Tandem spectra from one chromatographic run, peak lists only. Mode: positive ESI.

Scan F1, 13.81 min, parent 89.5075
77.000   1
78.001   3
86.007   4
87.004   100
87.073   1
87.093   1
88.007   2

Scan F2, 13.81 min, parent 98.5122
77.998   2
79.017   1
82.995   1
86.007   5
87.005   71
88.954   3
90.947   5
95.010   4
96.009   100

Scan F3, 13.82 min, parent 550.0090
115.960   21
131.976   4
133.970   18
151.981   9
174.989   3
202.957   3
222.968   3
238.957   3
247.932   3
319.930   3
453.945   3
490.124   3
525.998   6
526.496   3
526.938   6
526.994   100
527.493   22
527.996   5
538.003   4
538.504   13
539.004   7
539.526   3

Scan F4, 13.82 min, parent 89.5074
78.000   3
86.007   7
86.967   1
87.004   100
87.061   2

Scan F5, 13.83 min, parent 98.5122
77.998   4
86.005   5
87.004   95
87.105   1
88.006   3
88.953   3
90.947   8
95.012   7
96.009   100
97.009   4

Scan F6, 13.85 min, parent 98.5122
78.001   2
83.005   2
86.006   7
86.954   1
87.005   76
87.070   1
88.009   1
90.948   5
95.009   7
96.009   100
96.038   2

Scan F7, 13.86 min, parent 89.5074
77.984   1
78.000   8
86.007   8
87.004   100
88.002   2

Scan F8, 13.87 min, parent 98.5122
77.000   2
77.998   3
86.009   3
87.004   94
87.040   2
89.962   1
90.008   2
90.949   6
95.012   4
96.009   100
97.009   5

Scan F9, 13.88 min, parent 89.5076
78.000   6
82.948   1
83.003   1
86.008   6
87.004   100

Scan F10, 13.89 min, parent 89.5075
78.000   4
86.007   9
87.004   100

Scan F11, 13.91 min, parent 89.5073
77.003   1
77.999   9
86.006   8
87.005   100

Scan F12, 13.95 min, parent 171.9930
80.994   16
84.956   17
85.947   12
90.948   18
105.038   17
107.949   15
118.941   13
118.986   12
127.967   11
130.006   17
130.966   100
132.000   21
132.033   14
146.988   15
148.018   41
148.978   85
149.941   14
150.014   67
151.074   14
154.970   18
159.971   22
167.970   13

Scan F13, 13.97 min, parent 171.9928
84.961   26
88.013   13
90.950   9
112.959   15
113.941   13
124.976   8
125.959   9
130.009   35
130.966   24
131.981   9
131.999   10
141.958   23
143.956   10
148.019   50
148.978   100
149.023   9
149.941   21
150.015   64
150.975   14
155.978   14
159.961   10
167.956   9

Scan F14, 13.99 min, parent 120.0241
90.947   7
97.007   6
97.952   4
98.024   3
99.012   5
99.060   5
99.984   3
107.972   5
108.015   100
108.960   4
109.012   5
111.966   5
111.982   2
112.956   3
113.966   21
114.877   5
117.019   4
117.159   2

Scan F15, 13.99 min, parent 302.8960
113.066   14
163.888   21
177.870   17
178.896   19
190.875   42
191.881   21
195.898   27
197.890   41
208.876   19
215.902   17
217.858   15
223.868   20
226.894   49
251.884   29
253.879   100
271.886   17
276.896   45
277.897   28
280.873   22
281.872   51
282.885   15
298.879   27

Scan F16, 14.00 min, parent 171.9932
88.952   18
112.954   14
113.936   7
128.946   13
130.005   17
130.966   51
131.934   10
131.977   10
132.005   25
132.955   13
143.996   7
147.964   10
148.020   25
148.978   99
149.011   12
149.937   12
149.962   17
150.014   100
150.976   19
154.970   10
155.976   10
159.972   9

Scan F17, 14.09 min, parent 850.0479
83.026   11
160.961   10
165.945   9
270.016   10
297.941   13
299.939   9
317.917   12
477.701   12
543.970   9
562.707   9
563.963   9
610.676   9
641.507   12
676.003   10
718.411   9
745.984   9
784.706   10
807.913   15
808.000   100
809.003   31
810.017   12
850.049   51

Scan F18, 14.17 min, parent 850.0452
83.021   5
206.977   5
212.920   5
245.940   11
263.950   7
310.826   6
310.860   5
579.858   6
628.785   7
675.972   16
676.018   6
713.474   6
720.615   5
729.514   5
807.915   6
807.995   100
808.112   6
808.644   6
808.993   18
809.939   6
810.007   8
850.048   58

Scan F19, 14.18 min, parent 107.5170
86.004   100
87.006   37
89.963   16
95.011   40
98.014   34

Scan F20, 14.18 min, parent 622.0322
172.871   5
212.914   13
246.918   9
247.935   13
267.935   8
289.920   9
291.949   6
350.832   5
365.830   7
373.965   7
378.998   5
387.258   6
399.715   8
447.307   7
475.998   11
556.702   7
558.010   11
559.798   7
561.245   6
561.825   7
572.333   8
622.028   100

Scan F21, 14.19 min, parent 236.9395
152.975   6
154.964   10
155.973   9
161.912   7
166.082   9
167.916   13
169.927   14
173.906   7
185.926   7
193.931   7
194.941   7
195.045   8
195.896   7
201.920   17
203.868   8
203.934   6
204.940   9
207.944   8
209.020   10
213.922   100
231.933   51
233.922   8

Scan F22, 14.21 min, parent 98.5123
87.004   82
88.005   11
90.946   6
95.000   10
96.010   100

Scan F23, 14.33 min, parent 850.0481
175.991   8
299.965   7
320.937   6
348.971   5
367.020   5
403.708   5
506.711   5
531.733   5
543.971   9
634.687   5
655.990   9
675.983   12
676.153   5
688.797   5
690.850   5
694.975   5
695.983   11
742.738   8
774.641   5
808.002   100
808.996   20
850.052   35

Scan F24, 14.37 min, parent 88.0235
86.862   19
87.006   100

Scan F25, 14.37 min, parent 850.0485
244.927   9
265.951   4
319.935   10
391.937   4
434.960   4
451.958   5
480.846   5
543.966   8
563.949   6
600.798   4
619.600   7
635.981   5
675.988   10
676.157   7
676.956   5
677.270   6
807.823   9
808.003   100
808.997   24
809.058   7
809.661   7
850.054   29

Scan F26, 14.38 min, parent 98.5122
86.010   16
87.004   86
90.948   29
95.963   13
96.009   100
96.115   8
97.010   16

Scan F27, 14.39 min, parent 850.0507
245.940   10
280.982   5
319.934   4
333.802   6
411.959   4
414.762   4
431.946   5
451.955   4
523.959   9
526.701   5
540.822   5
563.976   4
632.887   5
639.814   4
655.968   8
675.977   8
728.742   4
730.354   4
808.003   100
808.991   7
814.460   4
850.046   40

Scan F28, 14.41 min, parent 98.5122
82.941   6
86.009   7
87.004   100
95.013   20
96.010   95

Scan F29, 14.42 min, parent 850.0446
83.016   6
175.986   5
256.910   4
397.823   5
453.950   5
483.153   5
497.670   5
510.821   5
523.944   4
667.706   5
675.984   14
680.830   4
682.783   5
694.923   4
706.599   7
726.793   6
727.762   5
730.587   4
807.905   4
808.001   100
808.999   10
850.036   36

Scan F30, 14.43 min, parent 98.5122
74.953   11
77.998   14
87.004   100
88.953   7
89.955   9
90.949   28
96.009   80
96.033   27

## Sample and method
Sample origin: Mus musculus
Mass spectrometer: Bruker impact HD (Q-TOF)
Preparation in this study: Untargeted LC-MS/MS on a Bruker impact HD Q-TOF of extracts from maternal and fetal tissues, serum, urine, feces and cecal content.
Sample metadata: material: urine; time: embryonic day 17.5
Project: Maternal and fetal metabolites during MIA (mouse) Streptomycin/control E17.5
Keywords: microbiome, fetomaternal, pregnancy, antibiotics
